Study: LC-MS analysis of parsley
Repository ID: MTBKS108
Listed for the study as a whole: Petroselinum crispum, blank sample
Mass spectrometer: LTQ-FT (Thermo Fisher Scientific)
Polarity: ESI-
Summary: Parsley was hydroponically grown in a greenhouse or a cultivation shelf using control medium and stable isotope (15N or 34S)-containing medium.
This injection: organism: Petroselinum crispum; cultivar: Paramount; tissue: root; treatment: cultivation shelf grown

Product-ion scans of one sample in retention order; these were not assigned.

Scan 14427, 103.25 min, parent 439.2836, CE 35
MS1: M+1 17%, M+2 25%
{"mzs": [423.4648,313.3032,396.7915,422.6624,347.4270,271.2184,369.2549,181.0699,401.4424,379.7250,333.2947,405.4817,356.9695,367.4477,381.3121,395.4442,289.1759,201.0229],
 "intensities": [100.00,59.62,53.96,48.07,37.08,30.83,25.34,16.97,16.24,13.65,12.10,11.75,11.19,10.68,9.91,9.86,9.67,9.50]}

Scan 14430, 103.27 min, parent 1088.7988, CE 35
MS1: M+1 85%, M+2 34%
{"mzs": [1043.8328,1043.2285,835.6411,1001.9165,758.2627,712.7444,759.4432,856.9296,836.5957,1071.5680,898.2684,1040.8820,731.8692,425.3091,1054.1528,1045.2842,934.2483,474.0780],
 "intensities": [100.00,65.87,21.92,16.67,14.09,13.60,13.53,13.10,12.84,11.13,9.05,7.92,7.48,6.46,5.58,5.33,5.11,4.30]}

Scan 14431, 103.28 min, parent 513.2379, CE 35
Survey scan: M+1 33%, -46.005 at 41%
{"mzs": [467.2944,498.3869,494.6010,495.5519,421.3923,468.7690,313.0800,499.4426,451.4115,441.4714,477.4435,485.5103,474.2545,425.3691,481.2491,483.8310,369.3455,459.6985],
 "intensities": [100.00,91.50,17.00,6.52,5.01,5.01,4.92,4.92,4.17,3.47,3.26,3.16,2.83,2.80,2.75,2.37,2.13,2.08]}

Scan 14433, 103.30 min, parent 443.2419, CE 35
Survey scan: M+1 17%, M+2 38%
{"mzs": [407.3456,399.3712,425.4100,387.4143,400.0909,371.3832,355.8205,363.3137,293.0079,339.7589,422.4753,353.3947,388.9094,342.8955,389.6902,281.7090,411.4735,335.3141],
 "intensities": [100.00,88.82,46.78,35.33,33.25,24.23,11.00,10.91,10.64,9.83,9.15,8.52,8.29,8.23,8.17,7.50,7.43,7.39]}

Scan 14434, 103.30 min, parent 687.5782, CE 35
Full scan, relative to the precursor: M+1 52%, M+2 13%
{"mzs": [642.7607,641.7820,644.6711,544.7190,670.3723,541.3339,581.2961],
 "intensities": [100.00,15.17,4.99,4.73,3.70,3.53,3.05]}

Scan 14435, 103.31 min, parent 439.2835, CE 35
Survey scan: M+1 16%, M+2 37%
{"mzs": [423.3127,397.4858,364.3318,347.3495,365.7948,413.4883,395.1934,353.6559,410.7846,401.1637,361.3906,437.4514,369.3929,202.1149,215.2246,303.1971,339.2278,396.8625],
 "intensities": [100.00,67.43,23.75,20.70,18.53,16.77,11.96,11.48,11.00,9.88,9.88,8.91,8.56,8.17,7.74,7.39,6.95,6.32]}

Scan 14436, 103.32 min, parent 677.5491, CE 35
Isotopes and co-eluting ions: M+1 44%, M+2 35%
{"mzs": [660.6072,634.0757,660.0069,661.4976,208.2397,635.5685,563.4101,447.2036,662.2678,634.7159,646.5028,480.5836,662.9069,534.4448,570.5320,548.9854,649.5035,592.5882],
 "intensities": [100.00,92.48,82.47,81.64,40.43,34.64,34.57,34.03,30.47,30.30,30.25,28.86,25.34,24.91,24.45,24.15,22.71,21.72]}

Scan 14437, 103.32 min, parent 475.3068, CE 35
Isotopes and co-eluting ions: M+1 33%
{"mzs": [443.3849,175.0877,375.4000,160.0479,457.4243,359.4142,431.3523,444.4246,430.4084,415.3922,459.4906,429.3773,407.4349],
 "intensities": [100.00,25.24,17.19,7.10,6.25,5.11,4.70,4.09,2.72,2.63,2.44,2.17,2.03]}

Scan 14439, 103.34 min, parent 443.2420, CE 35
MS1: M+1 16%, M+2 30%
{"mzs": [407.2790,399.4387,425.3684,387.2686,424.4060,389.3023,293.1037,348.1955,291.2903,345.0480,415.4503,330.9653,372.3043,241.1869,387.9288,403.3400,353.2577,389.9406],
 "intensities": [100.00,43.36,39.23,27.03,24.51,14.14,9.83,9.30,7.45,7.21,6.79,6.31,6.04,5.35,5.19,5.05,4.64,4.57]}

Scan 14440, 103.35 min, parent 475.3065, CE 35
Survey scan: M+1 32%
{"mzs": [443.4209,175.0317,375.3646,457.2160,160.0266,444.4936,431.4672,407.3818,429.5114,430.3386,459.5046,299.3286],
 "intensities": [100.00,21.24,20.07,7.45,6.93,4.61,4.44,2.99,2.93,2.75,2.42,2.34]}

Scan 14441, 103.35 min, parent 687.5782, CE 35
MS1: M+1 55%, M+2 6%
{"mzs": [642.7149,641.9505,581.1671,670.0656,616.5764,644.0803,551.3171,331.2716,606.0969],
 "intensities": [100.00,21.22,4.35,3.87,3.16,2.80,2.73,2.45,2.16]}

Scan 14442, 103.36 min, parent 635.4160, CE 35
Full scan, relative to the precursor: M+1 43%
{"mzs": [599.4427,597.5609,617.3389,445.3029,551.3082,581.2173,573.9052,591.5723,579.3655,600.0856,475.4709,567.6016,589.2694],
 "intensities": [100.00,21.52,10.11,9.29,5.80,3.71,3.28,3.21,3.02,2.89,2.71,2.53,2.40]}

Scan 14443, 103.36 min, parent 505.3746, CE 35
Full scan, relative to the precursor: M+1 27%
{"mzs": [459.5103,461.4621,487.3791,441.5299,333.3988,462.3884,449.3134],
 "intensities": [100.00,14.88,7.54,4.97,2.84,2.46,2.14]}

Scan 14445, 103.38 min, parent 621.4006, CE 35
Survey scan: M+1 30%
{"mzs": [603.4782,577.2698,563.4245,225.2431,559.6192,584.7149,602.4996,513.4988,564.1133,578.7913,561.6500,263.2114,423.4979,583.4135,552.6019,605.9564,383.0087,575.8981],
 "intensities": [100.00,69.19,57.76,24.88,23.72,22.63,21.15,19.75,17.82,16.61,15.19,14.69,14.40,13.77,13.33,13.31,13.22,12.45]}

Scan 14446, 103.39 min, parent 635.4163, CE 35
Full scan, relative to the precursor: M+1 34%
{"mzs": [599.5128,597.4625,617.4900,445.2935,591.2717,433.6614,411.3549,577.6601,513.6682,561.2742,589.5867,574.0181,459.3765,395.2475,563.7896,581.0282,468.7235,449.2765],
 "intensities": [100.00,37.87,22.18,16.10,15.25,5.68,4.86,4.57,3.77,3.71,3.20,3.07,3.01,2.84,2.60,2.52,2.52,2.36]}

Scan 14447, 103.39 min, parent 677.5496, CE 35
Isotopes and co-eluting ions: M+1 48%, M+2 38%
{"mzs": [660.1473,642.6168,632.1786,648.6246,632.8646,615.7432,560.4099,606.3470,660.9310,597.4085,343.1754,484.1828,664.4323,579.4684,598.3809,633.9946,662.6848,618.8921],
 "intensities": [100.00,43.16,38.87,32.42,23.83,22.06,21.96,20.37,16.55,16.52,16.16,16.14,15.73,15.16,14.14,13.87,13.37,12.85]}

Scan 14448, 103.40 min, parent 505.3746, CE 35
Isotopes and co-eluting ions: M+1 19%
{"mzs": [459.5297,487.3569,461.4153,469.4674,473.3060,462.0387,305.1049,463.5555,332.0366,460.6577,431.1549],
 "intensities": [100.00,10.39,10.28,5.37,4.70,3.66,3.63,2.94,2.54,2.36,2.23]}

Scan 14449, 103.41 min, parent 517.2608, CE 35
{"mzs": [463.4402,501.4169,499.4606,475.5080,461.1437,474.5596,473.4605,489.0683,447.2982,502.5787,264.2810,418.0660,481.4165,431.4041,363.4239,469.7147,314.7286,471.3943],
 "intensities": [100.00,42.85,23.74,22.25,12.66,12.24,11.40,10.16,8.24,7.48,6.76,6.06,5.23,4.93,4.79,4.24,4.14,4.12]}

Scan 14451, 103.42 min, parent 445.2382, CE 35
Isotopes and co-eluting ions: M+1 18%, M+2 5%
{"mzs": [381.0827,401.3989,408.2910,407.3561,409.3243,365.4416,413.3804,400.4350,387.1770,429.1239,412.3462,311.2548,318.2590,333.3316,251.0900,430.4018,417.2484,325.1966],
 "intensities": [100.00,53.86,23.46,18.09,13.51,9.11,8.83,7.05,7.03,7.01,5.98,5.97,5.54,4.24,4.01,3.99,3.94,3.74]}

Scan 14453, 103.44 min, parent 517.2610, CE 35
{"mzs": [463.3926,499.3559,473.4962,475.3835,501.5960,490.0795,474.4999,502.3173,441.2824],
 "intensities": [100.00,16.70,11.80,8.57,5.28,4.34,3.23,2.73,2.11]}

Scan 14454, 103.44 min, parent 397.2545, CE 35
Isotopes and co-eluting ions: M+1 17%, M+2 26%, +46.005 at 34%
{"mzs": [352.8668,369.0233,337.8882,339.3243,355.2486,265.2343,311.2138,377.4326,361.2848,340.0076,291.1910,378.3037,161.0526,366.1898,307.2258,279.0198,350.3979,244.9710],
 "intensities": [100.00,36.99,27.51,23.21,18.41,13.46,9.55,9.45,9.15,5.92,5.89,5.89,5.33,5.14,4.63,4.55,4.05,3.67]}

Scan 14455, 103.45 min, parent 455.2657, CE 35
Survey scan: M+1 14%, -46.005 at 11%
{"mzs": [409.4132,436.8013,302.2875,303.0988,407.4470,437.5175],
 "intensities": [100.00,5.38,5.36,4.71,3.81,3.68]}

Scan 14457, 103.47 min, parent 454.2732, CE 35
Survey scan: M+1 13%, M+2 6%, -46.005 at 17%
{"mzs": [408.3373,301.1942,407.3674,302.2981,251.2440,435.3315,436.3206,236.1992,381.2588,421.3358,382.4450],
 "intensities": [100.00,74.71,59.81,21.66,10.81,10.68,7.35,5.96,4.63,3.72,2.92]}

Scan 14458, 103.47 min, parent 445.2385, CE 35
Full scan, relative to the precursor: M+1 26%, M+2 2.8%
{"mzs": [381.0918,401.3629,427.3924,408.8796,407.2366,417.4060,429.5172,402.4184,395.4028,317.9593,328.3552,192.9053,413.2815,373.3115,385.4377,292.2154,333.0793,201.2274],
 "intensities": [100.00,74.37,28.49,23.61,15.81,12.76,11.97,9.70,8.91,6.68,5.97,5.58,5.29,5.20,4.52,4.39,4.38,4.31]}

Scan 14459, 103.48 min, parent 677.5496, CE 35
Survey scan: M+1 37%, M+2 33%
{"mzs": [659.6550,633.2978,613.1423,593.1576,639.1965,529.6946,329.2756,641.4680,634.2556,623.2313,523.2319,437.3867,511.4911,631.1561,621.3047,331.3912,521.6407,289.2731],
 "intensities": [100.00,94.24,80.52,71.39,37.55,29.91,29.15,27.20,23.21,19.43,18.62,18.31,17.66,16.65,15.56,14.79,14.51,11.35]}

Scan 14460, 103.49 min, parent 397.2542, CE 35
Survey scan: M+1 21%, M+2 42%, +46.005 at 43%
{"mzs": [325.3887,343.3595,379.1399,353.4093,352.8042,369.3689,323.1395,339.1288,354.1961,337.2542,313.1821,293.2438,226.0710,361.1644,286.1641,377.3279,316.9703,359.1664],
 "intensities": [100.00,55.42,42.68,39.77,20.32,16.83,14.11,13.05,7.20,6.49,5.84,5.46,4.16,3.97,3.57,3.53,3.47,3.22]}

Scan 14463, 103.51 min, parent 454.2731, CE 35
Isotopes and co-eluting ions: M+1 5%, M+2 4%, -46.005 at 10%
{"mzs": [408.3734,301.2040,302.2043,435.3659,436.2499,251.1067,236.1971,421.4672],
 "intensities": [100.00,33.03,15.88,7.17,7.09,3.95,2.90,2.01]}

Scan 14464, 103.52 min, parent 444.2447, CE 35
{"mzs": [408.3144,399.3642,425.4667,426.4168,387.2638,400.3562,354.2707,407.3954,411.2312,412.4185,353.3571,429.6678,371.3526,357.4320,416.3551,372.2715,428.8896,389.3933],
 "intensities": [100.00,78.76,57.76,32.91,30.93,30.64,25.90,22.31,19.86,16.98,14.11,14.00,13.31,13.04,11.81,11.60,10.83,10.35]}

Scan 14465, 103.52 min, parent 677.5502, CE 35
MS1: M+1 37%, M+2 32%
{"mzs": [659.4708,641.6400,593.0228,613.0630,615.7402,631.0263,632.8392,648.1183,269.3197,605.3049,613.9767,337.7482,662.7787,623.3602,467.5666,631.7278,345.3152,609.1016],
 "intensities": [100.00,67.04,66.50,50.78,33.84,31.74,29.61,24.13,21.08,20.90,20.61,20.25,19.23,19.19,17.92,17.69,14.67,14.61]}

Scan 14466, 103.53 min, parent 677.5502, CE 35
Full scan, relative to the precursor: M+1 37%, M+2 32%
{"mzs": [635.2589,643.4094,661.6716,660.8802,607.7482,636.6592,619.5333,625.2370,605.3626,575.8083,633.2515,623.6802,611.5679,223.2283,595.2009,603.7733,479.4341,551.3984],
 "intensities": [100.00,52.34,29.08,23.69,23.13,18.04,16.82,16.04,15.01,13.53,13.20,11.09,11.06,10.66,9.37,9.22,8.61,8.45]}

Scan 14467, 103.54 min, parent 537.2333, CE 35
{"mzs": [521.3170,519.7256,493.3471,518.7264,453.2789,481.3434,421.6772,465.5237,463.4524,469.3331,364.2156,398.2365,284.2305,447.3326,491.4650,506.5499,280.0413,405.3757],
 "intensities": [100.00,46.29,36.21,27.69,23.12,14.44,14.12,13.59,10.21,8.18,8.11,7.90,7.86,7.50,7.27,7.24,7.05,5.98]}

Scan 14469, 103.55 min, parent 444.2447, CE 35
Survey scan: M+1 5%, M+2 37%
{"mzs": [407.4866,400.4159,425.4348,408.2271,388.2742,312.7278,355.3784,387.3174,367.2379,291.0845,415.4256,369.9999,381.3850,383.4301,426.2410,177.1174,401.3203,435.1777],
 "intensities": [100.00,63.33,37.65,35.33,25.68,22.05,21.37,20.37,18.41,18.15,17.54,13.11,12.62,12.43,12.39,11.35,11.25,11.07]}

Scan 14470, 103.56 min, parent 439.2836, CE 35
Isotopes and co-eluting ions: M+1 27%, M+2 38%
{"mzs": [421.4416,381.4628,395.2961,411.2506,403.3781,378.9766,285.0096,199.2510,293.1315,271.3199,371.3346,392.8853,353.1198,385.2657,295.0833,435.0824,296.9419,226.2036],
 "intensities": [100.00,78.42,27.88,17.15,12.90,11.46,7.78,6.99,6.98,5.99,5.51,4.06,3.98,3.88,3.54,3.36,3.09,2.98]}

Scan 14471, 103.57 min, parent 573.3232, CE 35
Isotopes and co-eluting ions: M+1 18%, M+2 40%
{"mzs": [519.5173,521.4304,520.4444,531.4680,539.2988,557.3422],
 "intensities": [100.00,66.41,7.68,7.40,6.56,6.30]}

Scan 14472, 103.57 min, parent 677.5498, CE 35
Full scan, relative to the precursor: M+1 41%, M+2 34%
{"mzs": [661.6099,635.2803,655.4510,271.0921,598.1929,633.4301,651.5137,595.3069,451.6927,580.6394,625.3983,616.7977,660.5421,601.6923,617.7025,643.4409,649.5988,384.1875],
 "intensities": [100.00,60.45,58.50,47.61,45.14,42.99,36.89,36.69,34.50,31.57,25.37,21.97,21.24,20.30,19.59,16.80,16.49,15.86]}

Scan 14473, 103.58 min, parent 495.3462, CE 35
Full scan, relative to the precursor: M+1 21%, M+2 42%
{"mzs": [479.3374,478.4120,482.4473,315.2755,403.0020,480.1850,469.2073,453.3991,243.1295,431.0281,393.3815,263.3255,433.4317,410.8428,461.3065,448.3889,483.2834,419.4853],
 "intensities": [100.00,48.88,35.16,21.88,11.25,10.55,10.49,10.47,10.11,8.90,7.43,7.20,7.15,6.93,6.90,6.57,6.28,5.98]}

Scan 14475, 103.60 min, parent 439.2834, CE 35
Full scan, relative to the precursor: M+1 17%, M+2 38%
{"mzs": [421.3669,381.3289,403.2833,349.3649,359.3325,394.9465,385.2846,272.1882,365.3958,405.1989,355.2973,409.7428,266.9666,339.2984,424.2630,345.2583,171.1026,321.6637],
 "intensities": [100.00,58.40,18.13,10.48,8.15,5.89,5.76,5.31,4.20,3.83,3.77,3.58,3.40,3.32,3.25,3.10,3.08,2.61]}

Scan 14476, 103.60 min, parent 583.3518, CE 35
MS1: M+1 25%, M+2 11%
{"mzs": [565.4308,502.3714,393.4634,564.7620,547.3105,348.0029,387.3782,537.1871,375.2709,553.2246,367.3245,485.0159,395.0976,352.1782,555.2046,496.5237,365.3817,547.9583],
 "intensities": [100.00,43.55,36.08,35.06,32.45,24.83,23.54,19.36,18.48,17.63,16.89,16.71,15.44,15.27,14.54,13.06,12.54,12.54]}

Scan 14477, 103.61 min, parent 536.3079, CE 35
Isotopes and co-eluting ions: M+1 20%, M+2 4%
{"mzs": [521.4190,519.2798,522.3337,493.4826,480.3431,477.5482,453.3999,507.5220,519.8858,491.1272,409.5019,266.8076,501.2640,283.2277,425.7465,255.9510,517.2065,463.5304],
 "intensities": [100.00,60.25,32.98,24.72,15.60,12.98,12.73,10.91,9.17,8.40,7.97,6.45,6.06,5.80,5.74,5.72,5.41,4.82]}

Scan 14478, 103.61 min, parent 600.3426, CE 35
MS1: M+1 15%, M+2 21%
{"mzs": [582.4715,556.2160,581.8282,554.5279,564.1016,585.3955,556.8224,256.3078,584.5391,503.6664,564.7353,329.0604,336.3918,473.3959,388.6591,529.6572,347.0558,240.9762],
 "intensities": [100.00,96.09,74.46,62.11,58.01,29.25,27.95,26.25,25.61,23.56,23.01,21.22,20.04,19.75,19.74,18.09,17.13,16.75]}

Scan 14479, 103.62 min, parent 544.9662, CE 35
{"mzs": [481.1666,499.2363,501.2359,526.6233,500.4177,527.5229,323.2203,269.1742,477.3321,517.2502,502.0290,513.4527,444.6805],
 "intensities": [100.00,44.53,14.11,12.71,11.50,8.84,6.93,5.51,4.48,3.35,2.83,2.48,2.37]}

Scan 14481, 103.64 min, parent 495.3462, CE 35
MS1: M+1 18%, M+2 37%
{"mzs": [431.1597,451.3795,476.9624,479.2255,480.2707,478.4599,449.4347,423.2346,459.3255,475.1977,467.4497,216.1587,432.8572,296.1683],
 "intensities": [100.00,24.52,13.76,10.46,6.60,6.14,5.35,5.12,3.43,2.61,2.33,2.20,2.13,2.03]}

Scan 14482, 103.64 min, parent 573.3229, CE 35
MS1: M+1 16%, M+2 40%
{"mzs": [519.4556,555.6650],
 "intensities": [100.00,3.98]}

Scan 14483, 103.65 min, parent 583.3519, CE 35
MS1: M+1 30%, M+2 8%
{"mzs": [565.3871,498.7617,547.5047,393.2790,529.5283,555.5302,379.1245,564.6078,540.0975,546.8314,493.3219,305.1611,313.2719,474.2736,499.3621,522.7739,429.3201,339.2857],
 "intensities": [100.00,87.82,68.78,67.58,56.22,55.17,48.86,48.70,41.91,40.45,37.82,36.90,34.49,31.17,30.74,30.73,25.38,24.29]}

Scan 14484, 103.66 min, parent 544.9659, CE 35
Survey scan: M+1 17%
{"mzs": [481.0219,499.1241,500.2916,527.4581,526.2574,509.4227,515.1351,501.5280,491.5126,490.1530,269.3212,528.2406,516.1004,434.4076,469.6663,343.6579,477.5393,490.8893],
 "intensities": [100.00,30.71,28.03,20.62,12.96,7.86,6.12,5.89,5.70,5.24,5.13,5.02,4.26,4.17,4.12,3.93,3.75,3.60]}

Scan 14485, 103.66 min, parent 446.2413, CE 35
{"mzs": [429.3620,431.3144,410.4941,409.7246,401.4268,428.2347,388.7215,411.4768,382.0911,408.2665,423.2255,414.3858,402.7840,387.2836,412.9523,208.0109,208.9802,358.4268],
 "intensities": [100.00,75.54,44.70,40.48,36.18,34.84,29.39,28.52,21.72,21.42,20.54,17.87,14.87,14.75,13.33,13.17,10.97,10.69]}

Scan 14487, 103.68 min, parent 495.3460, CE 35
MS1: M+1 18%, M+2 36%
{"mzs": [431.0802,477.3635,478.4477,459.6884,479.3219,480.3087,432.8693,397.3572,321.1027,423.2632,443.7773],
 "intensities": [100.00,36.30,16.33,9.09,9.07,8.95,5.10,2.51,2.46,2.18,2.02]}

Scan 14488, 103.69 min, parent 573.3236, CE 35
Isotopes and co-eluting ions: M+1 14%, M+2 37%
{"mzs": [519.5444,555.5200,529.2036],
 "intensities": [100.00,3.30,2.16]}

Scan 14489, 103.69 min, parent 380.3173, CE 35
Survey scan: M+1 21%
{"mzs": [115.9736,336.3782,362.3152,312.3335,342.2390],
 "intensities": [100.00,49.05,6.29,4.01,3.01]}

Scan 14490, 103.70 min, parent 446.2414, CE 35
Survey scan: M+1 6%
{"mzs": [431.1708,429.2882,402.3593,427.4417,382.1207,419.1687,428.0916,410.4985,234.9560,405.4550,399.4726,400.6963,442.2534,222.0349,345.1811,372.3937,293.2389,417.4204],
 "intensities": [100.00,77.93,45.09,44.97,39.43,35.86,34.16,30.93,30.83,30.54,26.51,21.07,17.63,16.13,12.10,11.77,10.90,8.58]}

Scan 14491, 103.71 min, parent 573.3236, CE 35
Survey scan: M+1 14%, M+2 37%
{"mzs": [519.4246,521.4672,520.4006,539.3305,556.9341,531.4565,507.4601,543.5433,533.6223,555.2982,475.1052],
 "intensities": [100.00,50.54,9.01,4.83,3.27,3.21,2.86,2.83,2.68,2.48,2.10]}

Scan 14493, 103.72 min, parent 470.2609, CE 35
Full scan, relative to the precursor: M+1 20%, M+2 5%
{"mzs": [426.2262,451.3451,452.2616,453.2976,439.7061,427.3472,440.7591,385.9232,455.4139,341.2163,407.4813,395.4875,396.3980,410.2899,367.2130,365.2206,196.9336,432.1132],
 "intensities": [100.00,79.10,41.50,25.76,9.77,6.87,6.67,5.54,5.35,5.17,4.52,4.11,3.79,3.40,3.38,3.31,3.27,3.14]}

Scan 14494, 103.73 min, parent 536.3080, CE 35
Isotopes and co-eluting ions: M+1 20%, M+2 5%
{"mzs": [517.4777,492.6851,491.8557,521.4302,518.6010,468.4121,498.2293,310.3606,493.4954,520.3359,500.2205,192.2428,490.4567,474.4725,494.9808,446.9634,519.3704,300.1766],
 "intensities": [100.00,95.26,94.73,83.11,55.91,46.48,42.31,38.26,37.21,30.64,30.30,29.66,29.42,28.59,25.95,22.07,17.76,17.30]}

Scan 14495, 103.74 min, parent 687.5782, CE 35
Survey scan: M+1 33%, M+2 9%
{"mzs": [641.6842,643.4683,669.5682],
 "intensities": [100.00,6.01,4.64]}

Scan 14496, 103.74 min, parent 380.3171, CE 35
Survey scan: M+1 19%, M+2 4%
{"mzs": [116.0223,336.4162,362.3339,312.2479,360.1409],
 "intensities": [100.00,51.51,5.50,3.45,2.40]}

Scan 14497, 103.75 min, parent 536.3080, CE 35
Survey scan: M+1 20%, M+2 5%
{"mzs": [519.4973,521.6514,520.8815,479.6523,469.3972,311.2878,449.2673,282.8565,493.4869,302.2677,169.0020,491.2120,473.2725,279.3053,489.4048,509.8869,447.3245,303.0640],
 "intensities": [100.00,83.50,52.10,23.13,21.52,20.84,19.75,18.95,17.74,12.04,11.92,9.67,9.44,9.14,8.76,8.28,7.78,7.39]}

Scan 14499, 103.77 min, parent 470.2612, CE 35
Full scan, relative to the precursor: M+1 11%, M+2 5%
{"mzs": [426.4104,452.2952,451.4004,453.4670,424.3342,409.3045,341.1369,345.2855,455.3818,467.5244,439.8113,465.2101,215.2474,436.7982,395.2122,402.7131,199.2174,454.3127],
 "intensities": [100.00,89.99,68.70,16.80,12.40,6.94,6.73,6.41,6.41,6.32,4.94,4.34,4.00,3.57,3.49,3.40,3.00,2.89]}

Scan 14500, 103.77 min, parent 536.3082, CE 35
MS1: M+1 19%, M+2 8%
{"mzs": [518.4188,491.7619,468.3376,492.5479,517.5599,500.3682,273.2520,473.4157,498.2674,352.3537,287.0895,506.4826,520.7634,490.6819,521.4190,465.5171,414.1161,489.3337],
 "intensities": [100.00,98.73,70.31,65.33,48.29,41.53,35.45,30.71,30.66,30.03,29.59,27.44,26.34,23.25,23.00,21.58,20.39,19.73]}

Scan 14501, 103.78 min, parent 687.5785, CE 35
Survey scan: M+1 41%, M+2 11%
{"mzs": [641.7502,643.3130,669.4810],
 "intensities": [100.00,3.39,2.06]}

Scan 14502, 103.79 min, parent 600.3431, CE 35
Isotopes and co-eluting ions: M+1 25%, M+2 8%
{"mzs": [564.3115,582.4483,585.6592,539.4415,448.7219,468.5466,494.3464,581.5535,556.6094,583.5331,347.0381,310.1490,484.5439,221.2214,598.5085,417.4898,255.1897,532.7567],
 "intensities": [100.00,78.81,24.35,16.85,13.68,11.74,11.40,11.13,11.10,10.24,9.50,9.45,7.43,7.23,6.49,6.36,6.27,6.02]}

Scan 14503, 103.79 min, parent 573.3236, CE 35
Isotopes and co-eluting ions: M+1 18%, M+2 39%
{"mzs": [520.5668,519.5734,556.6656],
 "intensities": [100.00,4.18,2.29]}

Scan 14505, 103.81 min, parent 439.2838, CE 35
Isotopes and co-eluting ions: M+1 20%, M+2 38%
{"mzs": [397.4481,423.4281,347.4071,422.4497,356.7794,351.2458,413.4784,369.3778,436.4788,341.3042,381.4668,426.1658,335.3492,424.4576,405.4923,340.0979,243.2707,379.7994],
 "intensities": [100.00,73.78,45.24,33.81,28.47,28.12,23.32,21.94,17.14,15.93,15.05,14.82,14.49,13.59,13.07,12.29,10.90,10.89]}

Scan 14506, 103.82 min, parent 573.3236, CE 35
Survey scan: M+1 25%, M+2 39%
{"mzs": [520.3887,556.5205],
 "intensities": [100.00,3.35]}

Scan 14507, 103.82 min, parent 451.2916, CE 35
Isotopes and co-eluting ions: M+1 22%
{"mzs": [405.3706,433.4793,415.1808,435.4680,432.7385],
 "intensities": [100.00,6.12,5.94,2.22,2.08]}

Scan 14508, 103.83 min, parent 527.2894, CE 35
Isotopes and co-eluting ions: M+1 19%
{"mzs": [509.3742,510.3821,469.3107,453.5418,483.3287,465.4723,481.1674,459.4014,463.0349,467.5040,499.6535,443.1717,511.5549,313.3160,401.2947,387.3411,491.2944,218.1140],
 "intensities": [100.00,29.71,13.73,11.41,10.13,7.73,7.40,6.89,6.17,4.12,3.81,3.74,3.67,3.30,3.16,3.12,3.09,2.91]}

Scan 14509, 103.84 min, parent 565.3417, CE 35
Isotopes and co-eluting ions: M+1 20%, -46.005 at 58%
{"mzs": [519.5784,547.5302,481.4822,269.2189,271.2163,433.1172,432.1808,234.9486,521.3891,395.2770,270.1029,549.5425,467.8785,505.7394,267.0600,295.9960,493.0853,431.3610],
 "intensities": [100.00,49.00,27.49,24.45,22.95,18.63,14.26,14.25,13.57,13.05,11.78,9.99,7.35,7.14,7.11,6.60,5.35,4.41]}

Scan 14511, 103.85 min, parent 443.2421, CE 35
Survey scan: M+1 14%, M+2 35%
{"mzs": [407.3460,353.2823,291.2311,381.4371,355.1593,437.1393,424.8854,359.2667,398.4278,440.2957,283.1187,370.3460,325.8697,271.2863,183.1012,395.3246,369.2594,214.8999],
 "intensities": [100.00,14.90,13.68,11.40,11.19,10.89,10.77,9.38,8.95,5.79,5.35,4.82,4.65,4.63,4.50,4.20,3.82,3.43]}

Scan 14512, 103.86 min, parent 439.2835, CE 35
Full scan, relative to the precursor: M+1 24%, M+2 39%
{"mzs": [397.4461,423.3138,381.8448,383.1649,405.4118,373.2651,395.1761,367.3102,396.3229,414.3213,295.2982,299.1585,357.0434,277.0488,341.3576,301.2764,379.0967,409.2422],
 "intensities": [100.00,90.14,63.57,53.52,34.62,30.88,30.00,27.34,25.56,19.51,17.71,11.79,11.52,11.51,11.39,11.34,10.30,9.31]}

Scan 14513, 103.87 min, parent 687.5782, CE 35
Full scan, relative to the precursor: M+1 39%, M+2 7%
{"mzs": [642.8123,642.1042,644.5428,629.5049,645.7128,670.6982,434.2504,591.4586,581.1116],
 "intensities": [100.00,11.87,3.98,3.54,2.80,2.80,2.71,2.43,2.09]}

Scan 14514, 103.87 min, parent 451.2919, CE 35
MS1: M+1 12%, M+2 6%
{"mzs": [405.3354,433.4273,413.3638,415.2594,406.9807],
 "intensities": [100.00,7.16,6.69,6.14,2.16]}

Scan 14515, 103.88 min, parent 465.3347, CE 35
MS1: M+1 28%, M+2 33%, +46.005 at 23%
{"mzs": [447.2839,449.4116,448.3879,450.3500,421.2849,403.4143,211.1264,419.1888,428.8878,209.0555,381.2229,344.8870,301.2864],
 "intensities": [100.00,71.14,47.22,15.17,11.79,7.43,5.22,4.96,4.19,3.66,3.23,2.52,2.25]}

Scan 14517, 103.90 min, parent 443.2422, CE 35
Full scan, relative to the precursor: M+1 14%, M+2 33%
{"mzs": [399.3744,407.3366,291.3071,183.1755,425.4120,387.4159,370.3040,311.3347,397.1472,339.2068,353.3437,398.4000,391.3065,333.4026,381.3755,245.1758,388.2611,259.2923],
 "intensities": [100.00,56.59,18.38,14.33,14.23,13.20,11.62,9.64,8.64,7.81,7.77,7.35,6.32,6.02,5.85,5.05,4.95,4.91]}

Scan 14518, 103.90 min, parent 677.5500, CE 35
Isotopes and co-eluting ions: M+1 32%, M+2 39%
{"mzs": [659.9433,660.8077,597.6767,633.8080,615.8633,594.5259,632.5500,647.6176,640.4094,617.6484,454.4650,358.2938,463.4055,381.2147,392.4236,355.0886,533.2762,509.5752],
 "intensities": [100.00,93.46,78.47,68.65,62.65,62.21,60.74,58.01,54.98,52.54,49.61,44.51,41.99,41.63,41.24,38.33,36.21,33.37]}

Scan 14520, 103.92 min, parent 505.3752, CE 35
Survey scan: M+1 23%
{"mzs": [459.4722,461.4287,445.4499,487.4621,391.3203,486.8534,469.3670,447.3171,477.2918,293.2358,323.3549],
 "intensities": [100.00,8.56,5.98,5.64,4.03,2.92,2.49,2.38,2.37,2.22,2.19]}
